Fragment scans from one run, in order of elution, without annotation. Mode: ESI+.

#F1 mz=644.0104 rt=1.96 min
Dominant: 644.011 | Minor: 97.029, 136.055, 293.965, 382.815, 422.966, 448.433, 476.844, 503.652, 523.961, 536.118, 550.009, 575.948, 590.909

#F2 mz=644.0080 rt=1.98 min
Dominant: 644.015 | Minor: 137.060, 149.059, 223.050, 252.920, 328.852, 334.013, 347.017, 394.970, 451.502, 456.429, 482.419, 522.656, 607.012

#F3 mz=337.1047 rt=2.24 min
Dominant: 337.107 | Major: 335.122 | Minor: 99.117, 138.090, 204.895, 242.066, 244.957, 263.007, 279.982, 292.935, 314.959

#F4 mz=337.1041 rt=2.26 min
Dominant: 116.041, 173.011, 200.920, 234.972, 235.016, 261.088, 262.966, 263.001, 317.196, 335.143 | Major: 131.002, 175.001, 242.951, 334.143

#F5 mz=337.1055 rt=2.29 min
Dominant: 337.107 | Minor: 136.064, 141.015, 155.144, 194.979, 197.009, 239.036, 244.960, 263.008, 266.914, 299.988, 324.972, 326.886, 335.091

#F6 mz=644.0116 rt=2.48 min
Dominant: 644.009 | Minor: 117.931, 136.063, 230.844, 238.905, 262.950, 344.926, 469.559, 482.944, 499.567, 570.969, 575.387, 580.007, 639.934

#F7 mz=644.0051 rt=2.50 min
Dominant: 644.008 | Major: 136.060 | Minor: 112.050, 169.022, 375.368, 387.969, 438.287, 453.993, 503.420, 521.453, 526.502, 532.472, 585.486, 626.090

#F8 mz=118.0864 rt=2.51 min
Dominant: 118.087 | Major: 117.054 | Minor: 116.992, 118.059, 118.126

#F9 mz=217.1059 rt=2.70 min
Dominant: 217.105 | Major: 128.046, 131.003, 135.084, 148.015, 152.072 | Minor: 110.057, 136.079, 152.031, 164.987, 165.005, 183.016, 185.029, 186.087

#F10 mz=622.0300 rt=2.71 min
Dominant: 622.031 | Minor: 243.940, 245.936, 246.922, 269.941, 289.941, 351.957, 455.995, 475.995, 539.994, 558.015 | Trace: 287.941, 413.989, 527.005

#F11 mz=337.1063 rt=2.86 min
Dominant: 337.104 | Major: 183.154, 305.945 | Minor: 136.063, 157.971, 160.079, 173.094, 176.022, 207.012, 219.109, 235.048, 263.050, 281.035, 316.977

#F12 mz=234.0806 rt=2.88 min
Dominant: 156.051, 234.081 | Major: 145.033 | Minor: 76.023, 85.027, 86.098, 113.001, 131.073, 150.103, 188.118, 197.984, 205.100, 214.967, 214.998

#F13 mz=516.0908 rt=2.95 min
Dominant: 136.064 | Major: 516.095 | Minor: 129.104, 263.093, 275.761, 324.928, 330.064, 331.051, 357.055, 378.056, 422.993, 448.061, 502.078, 506.894

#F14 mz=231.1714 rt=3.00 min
Dominant: 231.173 | Minor: 84.044, 85.030, 86.093, 95.079, 113.034, 116.011, 140.984, 157.003, 181.005, 182.076, 192.984, 210.091, 216.070

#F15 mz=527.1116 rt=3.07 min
Dominant: 527.108 | Major: 222.049, 295.047, 341.061, 398.073, 452.073, 525.310 | Minor: 204.039, 343.024, 348.414, 397.892, 435.027, 479.228, 494.505

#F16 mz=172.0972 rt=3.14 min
Dominant: 172.099 | Minor: 83.021, 84.956, 98.099, 124.074, 125.974, 126.070, 126.093, 144.000, 148.025, 150.013, 150.980, 162.006, 166.983

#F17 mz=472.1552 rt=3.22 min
Dominant: 178.073 | Minor: 93.057, 110.067, 123.041, 161.057, 173.086, 179.073, 249.015, 297.051, 391.932, 414.094, 451.313, 456.159, 470.264

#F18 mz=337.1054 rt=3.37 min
Dominant: 337.106 | Minor: 83.022, 126.969, 169.013, 172.999, 200.979, 231.122, 237.124, 243.028, 291.104, 297.155, 324.063, 332.167, 335.116

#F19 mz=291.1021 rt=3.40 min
Dominant: 242.048, 291.103 | Major: 132.010, 145.031, 156.047, 161.126, 200.044, 253.002, 289.182 | Minor: 165.965, 188.076, 205.986, 262.130, 289.088

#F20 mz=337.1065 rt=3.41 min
Dominant: 337.106 | Minor: 76.039, 93.074, 131.049, 169.022, 178.142, 197.089, 214.137, 232.126, 235.967, 263.005, 285.079, 315.198, 331.191

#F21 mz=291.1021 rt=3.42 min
Dominant: 156.047, 291.101 | Major: 184.044, 200.033, 242.052, 273.094 | Minor: 106.028, 109.923, 113.006, 139.020, 145.052, 148.049, 205.021, 274.087

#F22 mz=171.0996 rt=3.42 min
Dominant: 171.101 | Major: 148.015 | Minor: 115.038, 129.971, 134.038, 150.019, 152.014, 162.106 | Trace: 132.001

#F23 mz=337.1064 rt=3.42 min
Dominant: 337.106 | Minor: 84.044, 86.094, 110.060, 116.068, 127.050, 130.055, 148.046, 179.052, 235.119, 278.060, 293.988, 312.832, 313.169

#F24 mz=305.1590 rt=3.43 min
Dominant: 305.161 | Major: 136.063, 246.984 | Minor: 140.059, 140.079, 148.100, 179.086, 182.915, 183.113, 205.041, 240.996, 274.106, 290.010, 296.022

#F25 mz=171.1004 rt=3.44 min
Dominant: 171.099 | Major: 84.961, 148.020, 150.016 | Minor: 122.019, 132.004, 161.998

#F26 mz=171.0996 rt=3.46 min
Dominant: 171.102 | Major: 150.017 | Minor: 85.032, 112.029, 113.019, 116.964, 130.998, 131.056, 135.031, 148.976, 153.096, 156.053, 162.010, 165.029

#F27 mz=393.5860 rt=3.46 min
Dominant: 136.063, 348.071 | Major: 243.089, 359.134 | Minor: 136.041, 137.064, 173.099, 187.145, 214.085, 216.077, 232.082, 357.881, 388.692, 391.192

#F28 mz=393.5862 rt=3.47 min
Dominant: 136.062, 348.070 | Minor: 86.095, 137.066, 172.091, 198.066, 199.783, 224.122, 231.140, 232.086, 243.091, 349.070, 383.203, 391.254

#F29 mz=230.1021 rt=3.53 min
Dominant: 230.106 | Major: 170.079, 188.089 | Minor: 115.963, 137.021, 138.091, 142.079, 149.006, 149.992, 156.052, 175.044, 175.980, 181.095, 190.113

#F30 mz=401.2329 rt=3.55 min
Dominant: 401.234 | Major: 84.081, 133.059, 185.138, 197.174 | Minor: 120.085, 129.100, 182.021, 235.809, 243.145, 329.184, 363.224, 389.697, 399.164

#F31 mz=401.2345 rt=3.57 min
Dominant: 401.233 | Major: 85.080, 86.058, 86.095, 103.059, 114.055, 130.103, 139.035, 185.079, 217.083, 257.066, 262.180, 395.895, 399.200

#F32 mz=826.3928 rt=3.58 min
Dominant: 426.236, 640.294 | Major: 169.099, 187.115, 240.135, 241.074, 258.148, 330.129, 401.158, 402.167, 537.512, 569.252, 641.289 | Minor: 259.083

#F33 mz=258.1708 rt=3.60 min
Dominant: 258.170 | Major: 85.030 | Minor: 130.998, 166.976, 167.023, 184.989, 199.094, 213.118, 223.049, 223.088, 234.253, 239.078, 241.163, 241.776

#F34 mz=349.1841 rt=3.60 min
Dominant: 349.185 | Minor: 84.047, 119.085, 131.009, 136.012, 136.063, 149.015, 162.024, 223.048, 318.146, 338.060, 340.132, 347.129, 347.190

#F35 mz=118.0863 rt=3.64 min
Dominant: 118.086 | Minor: 116.040

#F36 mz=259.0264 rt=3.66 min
Dominant: 129.111, 131.001, 223.048 | Major: 86.989, 105.111, 121.033, 122.094, 149.012, 154.123, 167.028, 184.986, 202.997, 223.266, 230.128

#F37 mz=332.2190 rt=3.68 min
Dominant: 201.125, 332.218 | Major: 136.079, 137.081, 151.077, 173.130, 179.044, 180.139, 183.114, 225.122, 233.150, 234.159, 315.134, 330.155

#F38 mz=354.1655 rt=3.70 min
Dominant: 354.165 | Major: 221.100, 319.392, 336.154 | Minor: 97.028, 100.047, 102.058, 124.011, 136.080, 211.998, 224.054, 234.108, 281.071, 344.144

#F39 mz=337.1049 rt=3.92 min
Dominant: 337.105 | Minor: 85.038, 102.055, 139.111, 153.013, 164.935, 179.050, 200.039, 202.053, 220.037, 288.107, 318.932, 326.872, 327.096

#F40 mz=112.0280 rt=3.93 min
Dominant: 112.029 | Major: 93.020, 99.022, 100.014 | Minor: 90.948, 106.036 | Trace: 91.026

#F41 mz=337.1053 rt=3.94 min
Dominant: 337.107 | Major: 331.036 | Minor: 139.110, 140.117, 149.006, 157.038, 179.046, 234.913, 249.106, 263.985, 274.111, 283.243, 284.076, 320.164

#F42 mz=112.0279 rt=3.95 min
Dominant: 112.028 | Major: 93.020, 99.023 | Minor: 87.005, 89.003, 90.018, 100.030, 102.028, 106.013, 110.015

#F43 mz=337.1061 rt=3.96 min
Dominant: 337.107 | Minor: 76.022, 86.098, 130.049, 148.043, 152.116, 166.080, 179.045, 187.079, 193.041, 215.089, 216.033, 303.119, 335.179

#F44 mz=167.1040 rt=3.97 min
Dominant: 167.105 | Minor: 84.959, 97.068, 123.083, 125.987, 143.998, 146.025, 149.000, 149.015, 160.999, 162.009, 163.136

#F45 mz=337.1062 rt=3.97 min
Dominant: 337.104 | Major: 139.118, 177.003 | Minor: 120.085, 121.086, 130.046, 148.041, 179.049, 184.074, 196.143, 217.014, 263.008, 277.062, 327.134

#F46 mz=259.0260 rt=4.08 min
Dominant: 149.013, 223.048, 259.023 | Major: 85.016, 131.000, 166.979, 184.988, 208.004, 212.130, 226.064, 240.048, 243.124 | Minor: 203.023, 204.997

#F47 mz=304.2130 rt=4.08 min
Dominant: 304.212 | Major: 85.029, 182.100, 247.093 | Minor: 81.063, 86.029, 125.096, 149.016, 158.099, 197.034, 227.124, 227.142, 259.055, 301.985

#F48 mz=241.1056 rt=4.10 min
Dominant: 241.106 | Minor: 148.977, 149.015, 156.979, 170.086, 172.079, 185.017, 187.145, 190.011, 195.126, 199.002, 209.053, 222.150, 231.052

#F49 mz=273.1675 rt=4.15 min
Dominant: 273.165 | Minor: 122.011, 144.012, 161.030, 161.095, 179.051, 182.950, 192.046, 193.198, 203.154, 229.062, 235.022, 235.050, 271.152

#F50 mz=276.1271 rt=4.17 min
Dominant: 276.126 | Major: 172.136 | Minor: 114.054, 127.061, 132.013, 137.044, 160.061, 170.062, 185.032, 191.163, 198.096, 230.118, 231.130, 259.107

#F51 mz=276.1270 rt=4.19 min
Dominant: 276.127 | Minor: 93.064, 95.086, 130.066, 132.084, 138.032, 155.053, 159.098, 181.071, 214.115, 228.973, 229.019, 230.120, 259.102

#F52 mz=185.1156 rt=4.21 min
Dominant: 185.116 | Major: 132.025, 166.052 | Minor: 84.958, 128.028, 129.109, 145.101, 147.026, 153.068, 155.011, 157.045, 162.002, 181.131, 181.153

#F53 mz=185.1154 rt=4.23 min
Dominant: 185.115 | Major: 160.977 | Minor: 84.013, 112.029, 112.990, 127.093, 130.992, 131.974, 145.075, 155.015, 155.982, 173.048, 179.977, 181.954

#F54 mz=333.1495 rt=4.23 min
Dominant: 149.060, 333.147 | Major: 137.097, 144.015, 157.134, 172.131, 179.050, 230.117, 316.162 | Minor: 196.138, 201.068, 238.963, 253.003, 331.170

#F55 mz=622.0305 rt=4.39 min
Dominant: 622.028 | Minor: 475.995, 540.008, 619.353 | Trace: 120.082, 244.926, 246.920, 250.094, 329.962, 331.950, 349.964, 413.980, 477.986, 620.350

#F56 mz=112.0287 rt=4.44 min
Dominant: 93.021, 112.029 | Minor: 82.025, 84.016, 88.007, 88.083, 90.017, 92.998, 99.023, 103.022, 109.034 | Trace: 92.919

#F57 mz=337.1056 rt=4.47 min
Dominant: 337.105 | Minor: 81.031, 151.014, 191.956, 198.986, 218.037, 221.037, 233.003, 247.006, 254.976, 254.992, 255.995, 262.974, 335.158

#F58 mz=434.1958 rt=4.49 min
Dominant: 159.085, 287.143, 305.157 | Major: 160.048, 162.036, 179.052, 202.124, 209.053, 242.057, 287.991, 297.932, 307.132, 308.073, 384.154

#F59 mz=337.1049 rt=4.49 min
Dominant: 337.103 | Minor: 113.086, 133.067, 134.107, 178.037, 241.085, 263.010, 281.086, 294.010, 297.083, 299.155, 300.128, 321.111, 335.193

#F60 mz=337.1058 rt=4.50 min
Dominant: 337.105 | Minor: 113.870, 123.053, 130.051, 169.020, 215.034, 235.917, 263.006, 271.204, 288.307, 292.093, 325.082, 332.075, 335.158

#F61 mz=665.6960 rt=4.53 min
Dominant: 665.696 | Major: 129.101, 136.075, 166.062 | Minor: 86.095, 201.126, 209.140, 240.132, 382.113, 541.569, 569.302, 596.202, 638.099, 662.345

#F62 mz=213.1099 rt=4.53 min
Dominant: 213.113 | Minor: 84.954, 109.031, 126.987, 131.001, 136.081, 143.996, 144.998, 145.045, 152.969, 171.013, 195.036, 197.083, 203.002

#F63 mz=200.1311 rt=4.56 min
Dominant: 154.123, 200.134 | Major: 140.109, 155.132 | Minor: 83.048, 96.084, 136.988, 143.071, 156.131, 158.118, 159.103, 161.967, 169.046, 170.064

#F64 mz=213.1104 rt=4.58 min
Dominant: 213.111 | Minor: 125.989, 143.987, 150.037, 153.033, 159.105, 162.004, 177.016, 184.998, 195.087

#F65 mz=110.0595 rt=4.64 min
Dominant: 87.005, 96.010, 110.062 | Major: 86.008, 105.014, 108.012 | Minor: 97.002, 98.009

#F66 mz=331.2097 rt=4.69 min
Dominant: 331.213 | Major: 329.195 | Minor: 149.059, 150.072, 153.107, 166.979, 185.067, 217.085, 218.046, 283.114, 305.030, 314.147, 327.707, 329.113

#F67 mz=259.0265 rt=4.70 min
Dominant: 223.053 | Major: 132.010, 149.015, 166.977, 168.978, 180.984, 184.990, 203.000, 235.096, 259.027 | Minor: 131.007, 148.990, 161.027, 216.120

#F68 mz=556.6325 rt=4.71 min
Dominant: 159.092 | Major: 237.135 | Minor: 86.097, 90.054, 130.064, 132.080, 160.097, 166.064, 220.103, 259.106, 276.134, 526.945, 527.283, 527.502

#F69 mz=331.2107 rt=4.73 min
Dominant: 331.210 | Major: 109.100, 127.111, 329.125 | Minor: 128.113, 145.053, 159.083, 184.093, 209.152, 210.027, 222.988, 256.998, 259.008, 329.191

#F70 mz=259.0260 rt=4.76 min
Dominant: 223.055, 259.026 | Major: 99.087, 131.002, 149.011, 155.045, 167.023, 183.999, 184.991, 248.937 | Minor: 144.104, 148.945, 176.940, 185.059

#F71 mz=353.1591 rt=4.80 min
Dominant: 353.157 | Minor: 166.972, 183.115, 184.993, 192.046, 201.044, 203.002, 221.187, 253.033, 255.035, 259.024, 261.020, 316.223, 351.036

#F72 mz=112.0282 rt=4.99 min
Dominant: 112.028 | Major: 99.020 | Minor: 84.063, 88.023, 89.996, 93.021, 97.008, 103.022 | Trace: 108.027

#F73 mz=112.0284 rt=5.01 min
Dominant: 112.030 | Major: 84.016, 93.022, 99.021 | Minor: 94.022, 102.026

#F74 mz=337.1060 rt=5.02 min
Dominant: 337.101 | Minor: 108.047, 131.001, 146.995, 147.109, 156.982, 164.056, 169.023, 222.024, 246.108, 253.100, 263.006, 291.052, 335.216

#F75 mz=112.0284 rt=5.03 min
Dominant: 112.028 | Major: 93.022 | Minor: 90.018, 97.009, 99.020, 100.035, 103.021, 110.017 | Trace: 99.054, 100.953

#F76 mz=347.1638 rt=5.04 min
Dominant: 347.165 | Major: 149.014, 212.111, 264.004, 301.057, 304.116, 330.135 | Minor: 141.072, 173.054, 198.145, 244.087, 244.154, 327.145, 340.219

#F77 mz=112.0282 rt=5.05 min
Dominant: 112.028 | Major: 84.016, 90.016, 93.019 | Minor: 97.025, 99.021, 100.012, 100.028 | Trace: 75.008

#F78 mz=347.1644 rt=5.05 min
Dominant: 347.164 | Major: 244.132, 244.158, 345.160 | Minor: 112.012, 119.077, 172.984, 186.157, 212.111, 219.993, 256.000, 310.182, 333.001, 341.021

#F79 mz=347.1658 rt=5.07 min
Dominant: 347.166 | Major: 137.098, 244.139 | Minor: 131.008, 170.072, 189.056, 195.057, 239.978, 245.149, 255.980, 260.078, 300.098, 328.171, 328.218

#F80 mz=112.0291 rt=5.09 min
Dominant: 112.027 | Major: 84.010, 93.016, 99.021 | Minor: 92.995, 98.006, 98.977, 100.009, 100.988, 102.028, 106.011

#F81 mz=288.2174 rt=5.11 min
Dominant: 288.214 | Major: 85.030, 229.146 | Minor: 130.994, 143.034, 162.094, 170.999, 187.073, 203.000, 207.221, 208.063, 216.039, 239.055, 266.150

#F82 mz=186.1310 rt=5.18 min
Dominant: 163.117 | Major: 181.128, 186.134 | Minor: 121.072, 127.093, 134.104, 145.105, 146.118, 154.937, 157.043, 157.119, 164.120, 164.987, 179.979

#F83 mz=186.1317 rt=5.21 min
Dominant: 163.115 | Major: 181.125, 186.130 | Minor: 83.088, 120.044, 125.988, 127.088, 145.103, 146.108, 147.101, 157.084, 162.962, 164.094, 166.978

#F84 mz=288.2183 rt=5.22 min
Dominant: 288.221 | Major: 85.029, 229.142 | Minor: 84.994, 145.125, 167.020, 169.037, 202.963, 211.031, 212.860, 217.047, 224.044, 247.062, 249.037

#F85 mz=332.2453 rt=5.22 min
Dominant: 332.244 | Major: 85.028, 149.059 | Minor: 93.068, 109.078, 126.055, 150.064, 165.090, 203.032, 225.124, 239.008, 255.160, 258.110, 322.020

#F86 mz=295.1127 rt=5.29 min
Dominant: 134.096, 145.089, 192.104 | Major: 86.003, 131.004, 146.091, 149.014, 192.083, 201.138, 247.008, 258.046, 272.054, 277.155, 283.928

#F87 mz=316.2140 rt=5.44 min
Dominant: 144.066 | Major: 131.002, 149.059, 204.081 | Minor: 84.088, 126.056, 188.968, 203.086, 224.118, 245.161, 276.131, 281.193, 294.061, 299.141

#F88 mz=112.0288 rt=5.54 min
Dominant: 112.029 | Major: 93.020, 99.020 | Minor: 84.017, 88.024, 97.028, 109.032 | Trace: 75.011

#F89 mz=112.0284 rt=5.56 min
Dominant: 112.029 | Major: 93.019 | Minor: 84.016, 99.021 | Trace: 82.978, 97.026

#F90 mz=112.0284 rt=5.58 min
Dominant: 112.029 | Major: 93.020, 99.022, 102.022 | Minor: 74.978, 97.014, 97.989, 100.026, 103.020, 108.139, 109.018

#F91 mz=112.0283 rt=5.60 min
Dominant: 112.029 | Major: 93.020, 99.021 | Minor: 75.006, 84.007, 88.022, 90.017, 97.026, 103.132, 109.019

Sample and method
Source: Mus musculus
MS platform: Bruker impact HD (Q-TOF)
Study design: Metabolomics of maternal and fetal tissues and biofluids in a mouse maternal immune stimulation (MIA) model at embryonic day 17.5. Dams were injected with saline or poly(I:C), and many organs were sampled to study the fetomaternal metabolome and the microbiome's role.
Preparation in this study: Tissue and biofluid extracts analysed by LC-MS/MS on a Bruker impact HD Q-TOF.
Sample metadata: time: embryonic day 17.5; treatment: saline (vehicle control); material: fetal liver
Project: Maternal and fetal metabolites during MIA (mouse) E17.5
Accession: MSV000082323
